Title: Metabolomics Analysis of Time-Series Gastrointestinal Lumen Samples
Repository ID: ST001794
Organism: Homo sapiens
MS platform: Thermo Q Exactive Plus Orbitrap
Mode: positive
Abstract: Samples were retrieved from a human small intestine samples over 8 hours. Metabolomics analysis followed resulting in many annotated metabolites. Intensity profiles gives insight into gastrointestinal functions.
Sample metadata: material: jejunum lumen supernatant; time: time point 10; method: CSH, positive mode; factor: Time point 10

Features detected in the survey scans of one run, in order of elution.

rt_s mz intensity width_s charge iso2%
43 302.2160 3.7e5 2 - -
43 534.3210 2.2e5 3 - -
43 242.2853 2.1e5 3 - -
43 290.2701 1.5e5 2 - -
43 214.9576 1.4e5 16 - -
44 363.2635 8.4e5 2 - -
44 216.1964 6.4e5 2 - -
44 259.1486 5.7e5 46 - -
44 414.3706 5.1e5 2 - -
44 385.3189 3.8e5 2 - -
44 388.3075 3.5e5 2 - -
44 399.3348 2.8e5 2 - -
44 323.2707 2.7e5 1 - -
44 284.2596 2.2e5 2 - -
44 214.1096 2.0e5 9 - -
44 306.2439 1.8e5 2 - -
44 302.2339 1.8e5 6 - -
44 348.2757 1.6e5 2 - -
44 444.3338 6.0e5 3 1 -
44 269.1661 5.3e5 1 - -
44 509.3970 3.2e5 3 1 -
44 421.2575 2.8e5 2 1 -
44 165.0917 2.6e5 2 - -
44 198.1775 2.5e5 7 - -
44 429.3743 2.5e5 2 - -
45 360.1819 9.4e5 1 - -
45 149.0604 7.3e5 3 - -
45 214.1453 4.3e5 2 - -
45 337.1061 3.6e5 1 - -
45 253.1811 2.1e5 1 - -
45 376.1770 2.0e5 2 - -
45 407.2421 1.7e5 6 - -
45 555.3163 1.1e6 2 - -
45 381.2649 1.0e6 2 - -
45 227.2015 6.3e5 2 - -
45 330.2653 5.3e5 2 1 -
45 550.3610 4.9e5 2 - -
45 430.3177 4.7e5 2 - -
45 219.1752 4.6e5 2 - -
45 282.2440 4.4e5 2 - -
45 295.2281 3.9e5 2 - -
45 144.9828 3.5e5 33 - -
45 516.3103 3.3e5 2 1 -
45 400.3074 3.1e5 3 - -
45 568.3270 3.1e5 2 - -
45 367.2494 2.0e5 6 - -
45 201.1645 1.6e5 2 - -
45 357.1487 1.6e5 2 - -
45 380.2809 1.5e5 2 - -
46 376.3072 1.1e6 2 - -
46 494.3267 1.1e6 1 - -
46 520.3324 1.0e6 1 - -
46 540.3087 7.6e5 2 - -
46 297.2436 7.3e5 2 - -
46 337.2365 6.8e5 2 - -
46 490.2928 6.7e5 2 - -
46 272.2596 6.1e5 2 - -
46 341.2338 4.4e5 1 - -
46 393.2627 3.8e5 1 - -
46 402.2866 3.0e5 1 - -
46 280.2647 2.8e5 2 - -
46 404.3392 2.6e5 1 - -
46 320.2592 2.5e5 2 - -
46 436.3074 2.5e5 1 - -
46 464.3393 2.1e5 1 - -
46 536.3374 2.1e5 1 - -
46 373.2595 2.1e5 2 - -
46 334.2755 1.9e5 2 - -
46 277.2174 1.7e5 1 - -
46 311.2230 1.7e5 2 - -
46 135.1021 5.3e5 2 - -
46 350.2555 2.1e5 8 - -
46 343.3335 1.9e5 2 - -
46 196.1795 1.4e5 14 - -
46 302.1416 1.4e5 3 - -
46 214.1001 7.0e5 43 - -
47 288.9233 4.0e5 15 - -
48 214.0714 2.1e5 15 - -
48 356.9109 1.5e5 14 - -
48 278.8944 1.7e5 14 - -
48 146.9810 1.7e5 22 - -
48 226.9522 1.6e5 14 - -
50 226.2177 2.3e5 26 - -
50 412.3074 7.8e5 3 1 -
51 230.2487 2.8e5 4 1 -
51 395.3005 1.5e5 4 - -
51 360.3125 3.5e5 4 1 -
52 332.2809 2.6e5 4 1 -
52 135.1021 7.3e5 14 1 -
52 191.1801 1.7e5 4 - -
53 220.9353 2.9e5 17 - -
53 416.3178 2.8e5 3 1 -
53 438.3232 2.7e5 3 1 -
53 125.9868 2.6e5 34 - -
53 434.3285 2.0e5 3 1 -
53 492.3111 1.9e5 9 - -
53 373.2588 1.5e5 4 - -
54 298.2754 6.0e5 5 1 -
54 214.1096 1.9e5 12 - -
55 694.4040 7.6e5 3 1 9
